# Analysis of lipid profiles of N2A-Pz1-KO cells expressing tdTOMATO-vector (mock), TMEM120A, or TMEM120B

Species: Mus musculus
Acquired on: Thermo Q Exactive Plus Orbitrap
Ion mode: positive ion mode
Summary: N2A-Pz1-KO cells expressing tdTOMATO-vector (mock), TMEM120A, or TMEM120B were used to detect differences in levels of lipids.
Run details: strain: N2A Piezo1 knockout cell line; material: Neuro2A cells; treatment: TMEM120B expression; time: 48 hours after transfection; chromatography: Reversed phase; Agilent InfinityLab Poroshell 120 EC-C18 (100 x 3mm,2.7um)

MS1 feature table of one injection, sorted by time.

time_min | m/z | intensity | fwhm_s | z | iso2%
12.94 | 427.3773 | 6.0e5 | 11 | - | -
12.94 | 653.5491 | 3.9e5 | 15 | 1 | -
12.94 | 514.4822 | 3.1e5 | 11 | - | -
12.94 | 814.5480 | 3.0e5 | 7 | - | -
12.94 | 790.5937 | 3.0e5 | 13 | - | -
12.94 | 820.5678 | 2.3e5 | 16 | 1 | -
12.94 | 616.3851 | 2.0e5 | 10 | 2 | -
12.94 | 1154.7482 | 1.5e5 | 8 | 1 | -
12.94 | 356.3514 | 1.1e5 | 24 | - | -
12.94 | 805.6049 | 1.1e5 | 15 | - | -
12.94 | 441.3929 | 1.0e5 | 12 | - | -
12.94 | 402.2267 | 7.8e4 | 10 | - | -
12.94 | 760.5106 | 7.7e4 | 10 | - | -
12.94 | 650.4377 | 7.6e4 | 9 | - | -
12.95 | 862.6233 | 5.7e5 | 10 | 1 | 17
12.95 | 823.5674 | 3.3e5 | 11 | - | -
12.95 | 913.5790 | 3.1e5 | 10 | - | -
12.95 | 893.5922 | 1.8e5 | 13 | - | -
12.95 | 936.5635 | 1.1e5 | 10 | - | -
12.95 | 430.4610 | 7.3e4 | 11 | - | -
12.95 | 454.3880 | 7.3e4 | 8 | - | -
12.96 | 459.4227 | 1.3e5 | 11 | - | -
12.96 | 796.5465 | 9.2e4 | 24 | - | -
12.96 | 486.4508 | 8.2e4 | 7 | - | -
12.96 | 847.5671 | 7.9e4 | 10 | - | -
12.96 | 727.5735 | 7.6e4 | 8 | - | -
12.97 | 528.4978 | 2.2e5 | 11 | - | -
12.97 | 709.5362 | 2.1e5 | 9 | 1 | -
12.97 | 445.4073 | 1.6e5 | 10 | - | -
12.97 | 428.3806 | 1.5e5 | 13 | - | -
12.97 | 613.5671 | 1.4e5 | 10 | 1 | -
12.97 | 552.5062 | 1.1e5 | 20 | - | -
12.98 | 715.5733 | 2.1e5 | 10 | - | -
12.98 | 799.5454 | 2.0e5 | 11 | 1 | -
12.98 | 935.5606 | 1.8e5 | 10 | - | -
12.98 | 791.5975 | 1.7e5 | 11 | - | -
12.98 | 591.5334 | 1.5e5 | 13 | 1 | -
12.98 | 515.4856 | 1.2e5 | 11 | - | -
12.98 | 392.3877 | 1.1e5 | 11 | - | -
12.98 | 760.5554 | 1.0e5 | 15 | - | -
12.98 | 413.3616 | 9.2e4 | 24 | - | -
12.99 | 752.5186 | 5.7e5 | 14 | 1 | -
12.99 | 834.5251 | 2.8e5 | 11 | - | -
12.99 | 850.5580 | 2.3e5 | 15 | 1 | 36
12.99 | 778.5944 | 1.4e5 | 12 | - | -
12.99 | 862.5576 | 1.2e5 | 10 | - | -
12.99 | 736.4897 | 1.2e5 | 9 | - | -
12.99 | 735.5714 | 1.1e5 | 22 | - | -
12.99 | 1138.7534 | 1.0e5 | 8 | 1 | -
12.99 | 473.4386 | 8.0e4 | 12 | - | -
13.00 | 538.5185 | 6.8e5 | 10 | 1 | -
13.00 | 777.5627 | 5.1e5 | 14 | - | -
13.00 | 666.5324 | 1.7e5 | 9 | - | -
13.00 | 918.6047 | 1.5e5 | 16 | 1 | -
13.00 | 825.5595 | 1.4e5 | 10 | - | -
13.00 | 741.5423 | 1.0e5 | 7 | - | -
13.00 | 432.8845 | 8.4e4 | 16 | - | -
13.00 | 666.5058 | 4.7e5 | 13 | 1 | -
13.00 | 740.5190 | 2.2e5 | 12 | - | -
13.00 | 824.5711 | 1.7e5 | 12 | - | -
13.00 | 614.4977 | 1.5e5 | 11 | 1 | -
13.00 | 796.5952 | 1.0e5 | 8 | - | -
13.00 | 594.4844 | 8.7e4 | 9 | - | -
13.00 | 407.2824 | 8.2e4 | 9 | - | -
13.01 | 719.9412 | 5.0e5 | 10 | 2 | -
13.01 | 777.5455 | 2.9e5 | 12 | - | -
13.01 | 759.5512 | 2.3e5 | 11 | - | -
13.01 | 869.6285 | 2.0e5 | 10 | - | -
13.01 | 850.5869 | 1.8e5 | 11 | - | -
13.01 | 817.5763 | 1.6e5 | 10 | - | -
13.01 | 670.4665 | 1.5e5 | 6 | - | -
13.01 | 526.4822 | 1.3e5 | 8 | - | -
13.01 | 367.3562 | 9.2e4 | 20 | - | -
13.02 | 732.9491 | 3.6e5 | 5 | 1 | -
13.02 | 720.9441 | 1.8e5 | 9 | - | -
13.02 | 531.4070 | 1.4e5 | 9 | - | -
13.02 | 804.5812 | 1.4e5 | 14 | - | -
13.02 | 791.5506 | 9.5e4 | 14 | - | -
13.02 | 857.5916 | 8.9e4 | 12 | - | -
13.02 | 395.3875 | 8.4e4 | 21 | - | -
13.02 | 779.5975 | 7.1e4 | 9 | - | -
13.03 | 749.5504 | 4.3e5 | 14 | - | -
13.03 | 552.6343 | 2.1e5 | 12 | - | -
13.03 | 781.5757 | 1.5e5 | 11 | - | -
13.03 | 308.2787 | 7.4e4 | 25 | - | -
13.04 | 868.6251 | 3.4e5 | 20 | - | -
13.04 | 712.4895 | 2.3e5 | 10 | 1 | -
13.04 | 707.5846 | 2.0e5 | 3 | - | -
13.04 | 618.4018 | 1.6e5 | 8 | 2 | -
13.04 | 398.3410 | 1.1e5 | 26 | - | -
13.04 | 803.5376 | 7.5e4 | 8 | - | -
13.05 | 860.5398 | 4.7e5 | 11 | 1 | 13
13.05 | 831.5539 | 3.8e5 | 14 | - | -
13.05 | 733.4506 | 3.0e5 | 11 | - | -
13.05 | 841.5661 | 1.8e5 | 10 | - | -
13.05 | 470.4197 | 1.2e5 | 12 | - | -
13.05 | 726.0567 | 9.3e4 | 5 | - | -
13.05 | 770.5292 | 9.1e4 | 15 | - | -
13.05 | 721.5448 | 7.4e4 | 11 | - | -
13.06 | 425.3615 | 4.7e5 | 14 | 1 | -
13.06 | 811.5772 | 4.0e5 | 16 | 1 | -
13.06 | 688.4902 | 3.9e5 | 12 | 1 | -
13.06 | 849.5833 | 3.6e5 | 15 | - | -
13.06 | 856.5664 | 3.4e5 | 23 | 1 | -
13.06 | 803.5784 | 2.8e5 | 14 | - | -
13.06 | 810.6190 | 2.2e5 | 11 | - | -
13.06 | 780.5726 | 2.1e5 | 10 | - | -
13.06 | 826.5586 | 2.1e5 | 13 | 1 | -
13.06 | 367.3199 | 2.1e5 | 12 | - | -
13.06 | 469.3280 | 2.1e5 | 10 | 1 | -
13.06 | 589.5544 | 1.5e5 | 11 | - | -
13.06 | 814.5216 | 1.2e5 | 21 | - | -
13.06 | 573.6071 | 1.2e5 | 14 | - | -
13.06 | 897.5838 | 1.0e5 | 11 | - | -
13.06 | 367.3350 | 9.9e4 | 20 | - | -
13.06 | 409.4032 | 9.8e4 | 15 | - | -
13.06 | 772.5461 | 9.6e4 | 26 | 1 | -
13.06 | 653.9985 | 8.5e4 | 61 | - | -
13.06 | 611.5599 | 7.3e4 | 4 | - | -
13.06 | 776.5415 | 5.6e5 | 12 | - | -
13.06 | 512.4665 | 1.6e5 | 10 | - | -
13.06 | 785.5675 | 1.5e5 | 13 | 1 | -
13.06 | 440.4091 | 1.2e5 | 12 | - | -
13.06 | 712.5236 | 8.6e4 | 11 | - | -
13.06 | 426.4296 | 8.5e4 | 10 | - | -
13.06 | 704.1695 | 6.9e4 | 5 | - | -
13.07 | 694.6335 | 4.5e5 | 11 | 1 | -
13.07 | 877.5787 | 2.2e5 | 13 | - | -
13.07 | 675.4946 | 2.0e5 | 12 | 1 | -
13.07 | 713.9406 | 1.4e5 | 4 | 2 | -
13.07 | 383.3511 | 1.1e5 | 11 | - | -
13.07 | 632.2756 | 9.7e4 | 7 | - | -
13.07 | 625.9672 | 9.5e4 | 59 | - | -
13.08 | 894.6051 | 5.4e5 | 15 | 1 | -
13.08 | 890.6091 | 2.7e5 | 8 | 1 | -
13.08 | 776.5786 | 2.0e5 | 15 | 1 | -
13.08 | 811.6228 | 1.6e5 | 7 | - | -
13.08 | 895.5649 | 1.3e5 | 9 | 1 | -
13.08 | 697.4775 | 9.9e4 | 11 | - | -
13.08 | 664.6224 | 8.6e4 | 6 | - | -
13.08 | 763.6023 | 8.0e4 | 8 | - | -
13.09 | 381.3718 | 2.1e5 | 11 | 1 | -
13.09 | 716.5461 | 1.3e5 | 4 | 2 | -
13.09 | 572.5028 | 1.1e5 | 6 | - | -
13.09 | 729.5689 | 8.6e4 | 7 | - | -
13.09 | 344.1565 | 7.7e4 | 11 | - | -
13.09 | 330.3358 | 7.4e4 | 8 | - | -
13.09 | 384.2065 | 7.4e4 | 7 | - | -
13.09 | 482.4041 | 7.1e4 | 11 | - | -
13.10 | 816.6095 | 1.3e5 | 11 | - | -
13.10 | 744.4922 | 9.1e4 | 8 | - | -
13.10 | 590.5578 | 9.0e4 | 11 | - | -
13.11 | 727.0368 | 1.3e5 | 6 | - | -
13.11 | 682.6335 | 9.7e4 | 15 | - | -
13.12 | 579.5338 | 3.5e5 | 9 | 1 | -
13.12 | 807.6566 | 3.2e5 | 9 | - | -
13.12 | 617.5492 | 2.9e5 | 12 | 1 | -
13.12 | 764.5905 | 2.2e5 | 10 | 1 | -
13.12 | 802.5344 | 1.2e5 | 9 | - | -
13.13 | 782.5577 | 4.1e5 | 10 | 1 | -
13.13 | 737.6022 | 2.8e5 | 9 | 1 | -
13.13 | 815.5244 | 8.8e4 | 5 | - | -
13.13 | 769.0450 | 8.5e4 | 5 | - | -
13.13 | 717.5270 | 3.9e5 | 6 | 2 | -
13.13 | 716.0455 | 2.1e5 | 6 | - | -
13.13 | 769.5766 | 1.1e5 | 10 | - | -
13.13 | 383.3300 | 9.9e4 | 8 | - | -
13.13 | 702.5146 | 8.1e4 | 4 | - | -
13.14 | 613.5545 | 3.4e5 | 10 | 1 | -
13.14 | 793.6411 | 3.3e5 | 7 | 1 | -
13.14 | 762.5061 | 1.8e5 | 10 | 1 | -
13.14 | 899.5989 | 1.2e5 | 14 | - | -
13.14 | 735.5522 | 1.1e5 | 7 | - | -
13.14 | 364.2320 | 8.7e4 | 7 | - | -
13.14 | 727.4508 | 8.1e4 | 6 | - | -
13.14 | 705.9387 | 7.2e4 | 6 | - | -
13.15 | 830.5677 | 3.4e5 | 10 | 1 | -
13.15 | 769.6035 | 2.0e5 | 11 | - | -
13.15 | 840.6089 | 1.3e5 | 6 | - | -
13.15 | 764.5575 | 8.7e4 | 5 | - | -
13.15 | 723.4917 | 8.5e4 | 9 | - | -
13.15 | 899.5606 | 7.6e4 | 12 | - | -
13.16 | 607.5559 | 4.9e5 | 12 | - | -
13.16 | 760.6269 | 2.5e5 | 10 | 1 | -
13.16 | 768.5735 | 2.1e5 | 7 | - | -
13.16 | 631.4096 | 1.3e5 | 7 | - | -
13.16 | 725.5109 | 1.0e5 | 11 | - | -
13.16 | 729.0203 | 9.4e4 | 5 | - | -
13.16 | 804.6104 | 8.1e4 | 10 | - | -
13.16 | 916.6247 | 7.7e4 | 8 | - | -
13.16 | 445.4073 | 7.0e4 | 5 | - | -
13.17 | 788.5756 | 4.7e5 | 8 | 1 | -
13.17 | 396.4191 | 1.2e5 | 7 | - | -
13.17 | 761.5869 | 8.5e4 | 10 | - | -
13.17 | 330.3359 | 8.3e4 | 5 | - | -
13.17 | 430.8876 | 7.2e4 | 10 | - | -
13.17 | 428.4090 | 7.1e4 | 8 | - | -
13.18 | 416.3878 | 5.6e5 | 10 | - | -
13.18 | 655.5651 | 2.9e5 | 8 | 1 | -
13.18 | 819.5922 | 2.0e5 | 18 | - | -
13.18 | 701.5111 | 1.5e5 | 20 | - | -
13.18 | 798.5626 | 1.3e5 | 5 | - | -
13.18 | 896.6179 | 9.9e4 | 10 | - | -
13.18 | 639.5697 | 7.2e4 | 4 | - | -
13.19 | 737.6387 | 4.0e5 | 10 | - | -
13.19 | 774.5625 | 3.9e5 | 11 | 1 | -
13.19 | 492.4767 | 1.7e5 | 11 | - | -
13.19 | 726.9486 | 1.3e5 | 9 | - | -
13.19 | 650.0040 | 1.1e5 | 73 | - | -
13.19 | 608.5592 | 1.1e5 | 8 | - | -
13.19 | 354.2841 | 9.4e4 | 9 | - | -
13.19 | 357.3355 | 9.0e4 | 10 | - | -
13.19 | 479.3916 | 8.1e4 | 3 | - | -
13.19 | 819.5726 | 7.0e4 | 4 | - | -
13.19 | 799.5441 | 2.5e5 | 10 | - | -
13.19 | 915.5941 | 2.5e5 | 8 | - | -
13.19 | 511.4908 | 2.4e5 | 8 | - | -
13.19 | 585.5557 | 1.6e5 | 12 | - | -
13.19 | 682.5603 | 1.5e5 | 10 | 1 | -
13.19 | 516.4252 | 1.3e5 | 12 | - | -
13.19 | 804.2308 | 1.2e5 | 7 | - | -
13.19 | 366.3359 | 1.0e5 | 5 | - | -
13.19 | 661.5267 | 7.3e4 | 3 | - | -
13.19 | 846.6194 | 7.0e4 | 10 | - | -
13.20 | 777.5627 | 6.0e5 | 12 | 1 | 16
13.20 | 822.5626 | 2.0e5 | 9 | - | -
13.20 | 417.3912 | 1.8e5 | 8 | - | -
13.20 | 836.6354 | 1.1e5 | 15 | - | -
13.21 | 742.5364 | 6.7e5 | 16 | - | -
13.21 | 382.3671 | 1.3e5 | 11 | - | -
13.22 | 678.5420 | 3.5e5 | 12 | - | -
13.22 | 591.9461 | 1.5e5 | 116 | - | -
13.22 | 1093.7335 | 1.3e5 | 6 | 1 | -
13.22 | 852.5728 | 1.1e5 | 12 | - | -
13.22 | 370.3672 | 1.1e5 | 11 | - | -
13.22 | 774.5275 | 7.9e4 | 10 | - | -
13.23 | 510.4874 | 5.9e5 | 11 | - | -
13.23 | 512.5029 | 4.0e5 | 11 | 1 | -
13.23 | 314.3046 | 2.6e5 | 11 | - | -
13.23 | 664.4901 | 2.6e5 | 9 | - | -
13.23 | 920.6204 | 1.9e5 | 15 | - | -
13.23 | 740.5566 | 1.6e5 | 11 | - | -
13.23 | 537.5233 | 1.1e5 | 15 | - | -
13.23 | 861.6026 | 9.7e4 | 8 | - | -
13.24 | 736.5829 | 3.4e5 | 10 | 1 | -
13.24 | 731.0389 | 3.0e5 | 7 | - | -
13.24 | 792.5379 | 2.8e5 | 16 | - | -
13.24 | 788.5227 | 1.2e5 | 11 | - | -
13.24 | 594.5234 | 1.1e5 | 26 | - | -
13.24 | 586.5591 | 9.3e4 | 8 | - | -
13.24 | 493.4800 | 8.0e4 | 7 | - | -
13.25 | 862.5548 | 1.8e5 | 16 | - | -
13.25 | 665.4938 | 1.7e5 | 7 | - | -
13.25 | 795.5731 | 1.5e5 | 11 | - | -
13.25 | 643.5650 | 7.2e4 | 7 | - | -
13.26 | 793.5662 | 4.6e5 | 12 | - | -
13.26 | 724.5484 | 2.9e5 | 8 | - | -
13.26 | 731.9416 | 1.7e5 | 6 | - | -
13.26 | 729.0552 | 1.3e5 | 8 | - | -
13.26 | 795.6197 | 1.3e5 | 12 | - | -
13.26 | 741.5598 | 1.1e5 | 11 | - | -
13.26 | 1096.8098 | 1.1e5 | 4 | - | -
13.26 | 356.3515 | 7.7e4 | 4 | - | -
13.27 | 819.6572 | 5.1e5 | 12 | 1 | 15
13.27 | 814.5213 | 1.2e5 | 5 | - | -
13.27 | 916.5975 | 1.0e5 | 10 | - | -
13.27 | 733.1885 | 1.0e5 | 6 | - | -
13.27 | 369.3509 | 1.0e5 | 10 | - | -
13.28 | 633.5716 | 4.1e5 | 6 | - | -
13.28 | 718.5640 | 1.4e5 | 11 | - | -
13.28 | 857.5873 | 1.4e5 | 11 | - | -
13.28 | 498.3934 | 1.2e5 | 8 | - | -
13.28 | 478.3673 | 9.5e4 | 9 | - | -
13.28 | 910.5476 | 9.3e4 | 3 | - | -
13.29 | 662.5103 | 3.7e5 | 11 | 1 | -
13.29 | 502.4458 | 2.2e5 | 9 | - | -
13.29 | 848.5989 | 1.3e5 | 8 | - | -
13.29 | 771.5117 | 1.1e5 | 12 | - | -
13.29 | 712.4460 | 9.3e4 | 5 | - | -
13.29 | 897.6239 | 8.3e4 | 7 | - | -
13.30 | 833.6723 | 5.0e5 | 13 | 1 | -
13.30 | 822.5838 | 4.2e5 | 13 | 1 | -
13.30 | 619.4100 | 3.7e5 | 10 | 2 | -
13.30 | 793.5398 | 1.3e5 | 19 | - | -
13.30 | 635.5000 | 1.2e5 | 8 | - | -
13.30 | 772.5741 | 9.4e4 | 6 | - | -
13.31 | 718.5933 | 5.6e5 | 11 | - | -
13.31 | 736.5641 | 5.3e5 | 12 | - | -
13.31 | 814.5900 | 2.4e5 | 15 | - | -
13.31 | 661.5156 | 1.9e5 | 13 | - | -
13.31 | 630.4007 | 1.5e5 | 8 | - | -
13.31 | 731.9216 | 1.2e5 | 8 | - | -
13.32 | 666.6381 | 2.9e5 | 10 | - | -
13.32 | 856.5843 | 2.2e5 | 10 | - | -
13.32 | 679.5460 | 1.4e5 | 3 | - | -
13.32 | 711.9448 | 1.4e5 | 10 | - | -
13.32 | 437.4345 | 7.4e4 | 4 | - | -
13.32 | 717.5619 | 4.2e5 | 22 | - | -
13.32 | 914.5791 | 3.5e5 | 13 | - | -
13.32 | 770.5078 | 1.8e5 | 15 | - | -
13.32 | 386.3490 | 1.4e5 | 11 | - | -
13.32 | 1109.3168 | 1.0e5 | 5 | 2 | -
13.32 | 1137.7321 | 1.0e5 | 13 | - | -
13.32 | 383.3988 | 8.7e4 | 6 | - | -
13.32 | 652.5266 | 7.3e4 | 8 | - | -
13.33 | 719.5962 | 2.5e5 | 7 | - | -
13.33 | 755.0351 | 1.9e5 | 8 | - | -
13.33 | 563.5390 | 1.1e5 | 8 | - | -
13.33 | 744.9483 | 9.9e4 | 11 | - | -
13.33 | 634.5750 | 7.9e4 | 7 | - | -
13.33 | 732.7682 | 7.8e4 | 11 | - | -
13.33 | 326.2530 | 7.2e4 | 9 | - | -
13.34 | 696.6487 | 6.0e5 | 11 | 1 | -
13.34 | 714.5055 | 3.5e5 | 17 | 1 | -
13.34 | 750.5642 | 2.6e5 | 13 | - | -
13.34 | 946.7177 | 1.6e5 | 5 | 1 | -
13.34 | 519.4957 | 1.5e5 | 9 | - | -
13.34 | 667.6418 | 1.3e5 | 13 | - | -
13.34 | 371.2038 | 1.1e5 | 20 | - | -
13.34 | 1123.3276 | 1.1e5 | 5 | - | -
13.34 | 619.5651 | 9.2e4 | 7 | - | -
13.34 | 580.5373 | 8.3e4 | 5 | - | -
13.34 | 1122.3242 | 7.8e4 | 4 | - | -
13.34 | 427.3925 | 7.4e4 | 8 | - | -
13.35 | 828.5497 | 2.4e5 | 10 | - | -
13.35 | 558.4849 | 1.4e5 | 12 | - | -
13.35 | 794.3333 | 1.1e5 | 3 | - | -
13.35 | 615.5704 | 1.0e5 | 11 | - | -
13.35 | 643.9107 | 8.4e4 | 4 | - | -
13.35 | 409.2366 | 7.7e4 | 15 | - | -
13.36 | 785.5763 | 3.1e5 | 4 | - | -
13.36 | 852.6029 | 2.6e5 | 9 | - | -
13.36 | 815.5942 | 1.7e5 | 9 | - | -
13.36 | 758.0556 | 1.3e5 | 8 | - | -
13.36 | 409.3822 | 1.0e5 | 5 | - | -
13.36 | 739.5713 | 9.9e4 | 7 | - | -
13.37 | 537.5064 | 4.8e5 | 13 | - | -
13.37 | 777.3270 | 2.5e5 | 14 | - | -
13.37 | 712.4876 | 1.9e5 | 14 | - | -
13.37 | 804.3256 | 1.9e5 | 15 | - | -
13.37 | 733.1822 | 1.1e5 | 5 | - | -
13.37 | 867.6286 | 1.1e5 | 8 | - | -
13.37 | 476.4454 | 1.0e5 | 11 | - | -
13.37 | 461.3981 | 1.0e5 | 11 | - | -
13.37 | 413.3770 | 9.9e4 | 8 | - | -
13.38 | 368.3879 | 2.3e5 | 12 | - | -
13.38 | 538.1616 | 1.3e5 | 10 | - | -
13.38 | 1122.8257 | 1.2e5 | 6 | - | -
13.38 | 972.7328 | 9.9e4 | 7 | - | -
13.38 | 759.2322 | 7.2e4 | 4 | - | -
13.38 | 757.0532 | 5.7e5 | 10 | - | -
13.38 | 804.5729 | 5.2e5 | 20 | - | -
13.38 | 385.3456 | 3.9e5 | 13 | - | -
13.38 | 770.2240 | 1.8e5 | 12 | - | -
13.38 | 840.5384 | 1.1e5 | 13 | - | -
13.38 | 563.9149 | 1.1e5 | 54 | - | -
13.38 | 842.5529 | 9.9e4 | 15 | - | -
13.39 | 704.5582 | 5.1e5 | 15 | 1 | -
13.39 | 851.5991 | 4.4e5 | 12 | - | -
13.39 | 859.6881 | 2.6e5 | 11 | 1 | -
13.39 | 768.0434 | 1.3e5 | 5 | - | -
13.40 | 780.6090 | 5.6e5 | 12 | - | -
13.40 | 632.4176 | 3.7e5 | 7 | 2 | -
13.40 | 694.5374 | 3.1e5 | 11 | 1 | -
13.40 | 735.4603 | 2.1e5 | 10 | - | -
13.40 | 591.5700 | 1.9e5 | 11 | - | -
13.40 | 866.6253 | 1.8e5 | 8 | - | -
13.40 | 828.5727 | 1.8e5 | 21 | - | -
13.40 | 538.5096 | 1.8e5 | 4 | - | -
13.40 | 781.0517 | 1.4e5 | 5 | - | -
13.40 | 566.9117 | 1.3e5 | 19 | - | -
13.40 | 426.4489 | 1.3e5 | 10 | - | -
13.40 | 917.6095 | 1.2e5 | 8 | - | -
13.40 | 796.5239 | 1.1e5 | 10 | - | -
13.40 | 821.6348 | 8.5e4 | 6 | - | -
13.40 | 778.3287 | 7.5e4 | 11 | - | -
13.40 | 623.6079 | 7.2e4 | 5 | - | -
13.41 | 770.0606 | 2.3e5 | 11 | - | -
13.41 | 805.5766 | 2.3e5 | 16 | - | -
13.41 | 579.5338 | 1.6e5 | 14 | - | -
13.41 | 840.6076 | 1.6e5 | 13 | - | -
13.41 | 829.5537 | 1.2e5 | 10 | - | -
13.41 | 853.6059 | 1.1e5 | 4 | - | -
13.41 | 526.5663 | 1.1e5 | 8 | - | -
13.41 | 922.6357 | 9.6e4 | 9 | - | -
13.41 | 724.9517 | 8.4e4 | 9 | - | -
13.41 | 537.8781 | 7.5e4 | 6 | - | -
13.42 | 934.6365 | 3.3e5 | 15 | 1 | -
13.42 | 518.4924 | 3.2e5 | 11 | - | -
13.42 | 657.5804 | 2.2e5 | 8 | - | -
13.42 | 890.6542 | 1.3e5 | 11 | 1 | -
13.42 | 556.5290 | 9.9e4 | 4 | - | -
13.42 | 639.5905 | 8.1e4 | 5 | - | -
13.43 | 444.4193 | 1.0e5 | 11 | - | -
13.43 | 698.6558 | 7.0e4 | 4 | - | -
13.44 | 776.5969 | 6.0e5 | 11 | - | -
13.44 | 695.5672 | 5.2e5 | 11 | - | -
13.44 | 536.1646 | 3.6e5 | 10 | 1 | -
13.44 | 843.6274 | 3.4e5 | 9 | - | -
13.44 | 793.3289 | 3.1e5 | 15 | - | -
